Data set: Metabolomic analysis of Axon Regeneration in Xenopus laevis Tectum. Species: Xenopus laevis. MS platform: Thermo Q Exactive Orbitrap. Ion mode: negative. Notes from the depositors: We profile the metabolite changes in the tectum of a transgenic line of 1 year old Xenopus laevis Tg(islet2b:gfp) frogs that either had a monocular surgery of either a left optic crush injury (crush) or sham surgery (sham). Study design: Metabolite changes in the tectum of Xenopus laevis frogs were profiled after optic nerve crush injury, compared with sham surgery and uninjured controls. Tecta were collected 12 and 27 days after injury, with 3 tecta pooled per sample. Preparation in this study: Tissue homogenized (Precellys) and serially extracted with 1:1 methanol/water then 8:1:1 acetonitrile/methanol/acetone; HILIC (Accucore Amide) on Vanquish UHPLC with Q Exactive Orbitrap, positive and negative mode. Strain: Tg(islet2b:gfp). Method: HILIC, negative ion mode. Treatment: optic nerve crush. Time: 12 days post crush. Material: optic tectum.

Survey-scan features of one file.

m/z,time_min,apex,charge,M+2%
158.9902,9.08,3.8e3,-,-
82.9706,9.10,2.1e4,-,-
134.8639,9.10,1.1e4,-,-
134.8651,9.10,6.7e3,-,-
132.8668,9.17,1.6e4,-,-
127.0001,9.17,6.8e3,-,-
128.9585,9.19,1.3e4,-,-
238.9316,9.19,4.2e3,-,-
164.8354,9.21,5.9e4,-,-
180.9725,9.21,3.8e4,-,-
190.9279,9.21,2.0e4,-,-
248.9606,9.21,1.8e4,-,-
170.8701,9.21,1.7e4,-,-
134.8639,9.21,1.4e4,-,-
158.8459,9.21,1.2e4,-,-
172.9935,9.21,8.0e3,-,-
180.8991,9.21,7.8e3,-,-
170.9435,9.21,7.0e3,-,-
316.9481,9.21,6.7e3,-,-
174.9554,9.21,6.7e3,-,-
140.9851,9.21,4.0e3,-,-
262.9763,9.21,4.0e3,-,-
164.8354,9.28,5.2e4,-,-
158.9777,9.28,2.6e4,-,-
190.9279,9.28,1.9e4,-,-
105.0182,9.28,1.5e4,-,-
92.0058,9.28,8.0e3,-,-
148.9489,9.28,5.7e3,-,-
104.9527,9.28,4.7e3,-,-
160.8416,9.33,3.3e4,-,-
180.9724,9.41,2.8e4,-,-
105.0182,9.41,2.2e4,-,-
248.9605,9.41,1.4e4,-,-
132.8669,9.41,1.3e4,-,-
128.9585,9.41,9.4e3,-,-
119.0339,9.41,9.0e3,-,-
421.2272,9.41,5.3e3,-,-
262.9764,9.41,4.0e3,-,-
190.9279,9.47,1.6e4,-,-
158.8459,9.47,9.9e3,-,-
134.8639,9.47,9.6e3,-,-
186.8830,9.47,2.9e3,-,-
132.8668,9.57,1.7e4,-,-
174.9554,9.57,1.4e4,-,-
208.9343,9.57,5.9e3,-,-
126.8800,9.57,3.0e3,-,-
164.8354,9.59,4.5e4,-,-
172.0873,9.59,4.4e4,1,-
105.0182,9.59,4.2e4,-,-
180.9724,9.59,3.8e4,-,-
208.0643,9.59,2.9e4,-,-
102.9557,9.59,2.7e4,-,-
92.0058,9.59,2.3e4,-,-
190.9279,9.59,2.1e4,-,-
128.9585,9.59,1.6e4,-,-
82.9529,9.59,1.6e4,-,-
248.9605,9.59,1.5e4,-,-
172.8672,9.59,1.2e4,-,-
119.0339,9.59,1.1e4,-,-
170.9435,9.59,9.5e3,-,-
127.0003,9.59,9.3e3,-,-
180.8990,9.59,8.6e3,-,-
204.9437,9.59,8.2e3,-,-
92.9268,9.59,7.7e3,-,-
210.0614,9.59,7.0e3,-,-
172.9935,9.59,6.8e3,-,-
218.0932,9.59,6.2e3,-,-
136.8621,9.59,6.2e3,-,-
189.9310,9.59,5.7e3,-,-
316.9481,9.59,5.4e3,-,-
238.9316,9.59,4.3e3,-,-
129.9748,9.59,4.2e3,-,-
235.0836,9.59,4.0e3,-,-
184.8859,9.59,3.6e3,-,-
137.0082,9.59,3.4e3,-,-
194.9882,9.59,3.4e3,-,-
196.9465,9.59,3.4e3,-,-
94.9893,9.59,3.3e3,-,-
158.9903,9.62,3.5e3,-,-
80.9736,9.66,2.1e4,-,-
132.8668,9.73,1.2e4,-,-
105.0181,9.73,1.0e4,-,-
102.9556,9.73,6.6e3,-,-
127.0002,9.73,6.6e3,-,-
164.8354,9.80,3.6e4,-,-
174.9554,9.80,3.3e4,-,-
80.9736,9.80,3.0e4,-,-
180.9724,9.80,3.0e4,-,-
190.9279,9.80,1.6e4,-,-
248.9606,9.80,1.5e4,-,-
158.9777,9.80,1.4e4,-,-
188.9712,9.80,1.0e4,-,-
134.8639,9.80,1.0e4,-,-
119.0339,9.80,7.8e3,-,-
170.9435,9.80,6.6e3,-,-
226.9658,9.80,5.9e3,-,-
210.0614,9.80,5.8e3,-,-
421.2272,9.80,4.4e3,-,-
113.9878,9.80,4.1e3,-,-
194.9882,9.80,3.8e3,-,-
172.0873,9.82,3.7e4,1,-
208.0643,9.82,2.2e4,-,-
242.9435,9.82,9.1e3,-,-
208.9342,9.82,8.0e3,-,-
160.8412,9.94,2.0e4,-,-
162.8382,9.94,2.0e4,-,-
132.8668,9.94,6.9e3,-,-
174.9554,10.03,5.3e4,-,-
172.0873,10.03,4.2e4,-,-
164.8353,10.03,3.8e4,-,-
170.8701,10.03,2.2e4,-,-
180.9724,10.03,2.2e4,-,-
190.9279,10.03,2.1e4,-,-
188.9712,10.03,1.6e4,-,-
242.9435,10.03,1.2e4,-,-
128.9585,10.03,1.2e4,-,-
172.8672,10.03,1.2e4,-,-
105.0182,10.03,1.1e4,-,-
158.9777,10.03,1.0e4,-,-
127.0002,10.03,9.9e3,-,-
180.8990,10.03,8.7e3,-,-
258.9159,10.03,6.6e3,-,-
210.0614,10.03,6.3e3,-,-
421.2271,10.03,6.1e3,-,-
119.0339,10.03,4.9e3,-,-
235.0836,10.03,4.4e3,-,-
160.8412,10.10,6.1e4,-,-
132.8668,10.10,1.1e4,-,-
188.9711,10.10,9.1e3,-,-
174.9554,10.11,4.5e4,-,-
208.0643,10.11,1.7e4,1,-
170.8701,10.11,1.5e4,-,-
242.9435,10.11,1.1e4,-,-
128.9585,10.11,9.2e3,-,-
127.0002,10.11,8.6e3,-,-
105.0182,10.11,8.4e3,-,-
248.9605,10.11,8.4e3,-,-
134.8639,10.11,8.3e3,-,-
164.9265,10.11,8.3e3,-,-
158.9777,10.11,8.1e3,-,-
134.8651,10.11,6.6e3,-,-
180.8990,10.11,5.3e3,-,-
119.0339,10.11,4.6e3,-,-
310.9314,10.11,3.2e3,-,-
316.9482,10.11,3.2e3,-,-
80.9736,10.18,1.8e4,-,-
160.8412,10.18,1.7e4,-,-
82.9706,10.18,6.9e3,-,-
92.0058,10.18,5.4e3,-,-
82.9528,10.18,3.1e3,-,-
162.8383,10.32,6.1e4,-,-
80.9736,10.32,4.1e4,-,-
105.0182,10.32,3.4e4,-,-
180.9725,10.32,2.2e4,-,-
93.0067,10.32,5.2e3,-,-
160.8412,10.36,4.3e4,-,-
172.8672,10.36,1.3e4,-,-
248.9606,10.36,1.2e4,-,-
208.9342,10.36,8.1e3,-,-
196.9465,10.36,5.1e3,-,-
194.9882,10.36,3.9e3,-,-
129.9748,10.36,3.4e3,-,-
172.0873,10.37,5.6e4,1,-
180.9724,10.37,3.3e4,-,-
164.8354,10.37,3.0e4,-,-
208.0643,10.37,2.7e4,1,38
188.9712,10.37,2.4e4,-,-
132.8669,10.37,2.2e4,-,-
242.9435,10.37,2.1e4,-,-
170.8701,10.37,2.0e4,-,-
190.9279,10.37,1.7e4,-,-
128.9585,10.37,1.6e4,-,-
134.8639,10.37,1.5e4,-,-
127.0003,10.37,1.4e4,-,-
164.9265,10.37,1.3e4,-,-
102.9557,10.37,1.2e4,-,-
92.0058,10.37,1.2e4,-,-
119.0339,10.37,1.1e4,-,-
158.9777,10.37,9.7e3,-,-
204.9437,10.37,9.0e3,-,-
256.9594,10.37,9.0e3,-,-
421.2271,10.37,8.3e3,1,-
180.8990,10.37,8.2e3,-,-
316.9481,10.37,6.0e3,-,-
189.9310,10.37,5.6e3,-,-
232.9147,10.37,5.2e3,-,-
170.9435,10.37,4.8e3,-,-
202.9870,10.37,4.5e3,-,-
105.9593,10.37,4.1e3,-,-
172.9935,10.37,4.1e3,-,-
235.0836,10.37,3.8e3,-,-
318.9298,10.37,3.8e3,-,-
113.9879,10.37,3.5e3,-,-
262.9765,10.37,3.4e3,-,-
226.9659,10.37,3.1e3,-,-
160.8410,10.48,3.0e4,-,-
105.0181,10.48,2.8e4,-,-
180.9724,10.48,1.2e4,-,-
162.8383,10.53,6.4e4,-,-
104.9526,10.53,3.1e3,-,-
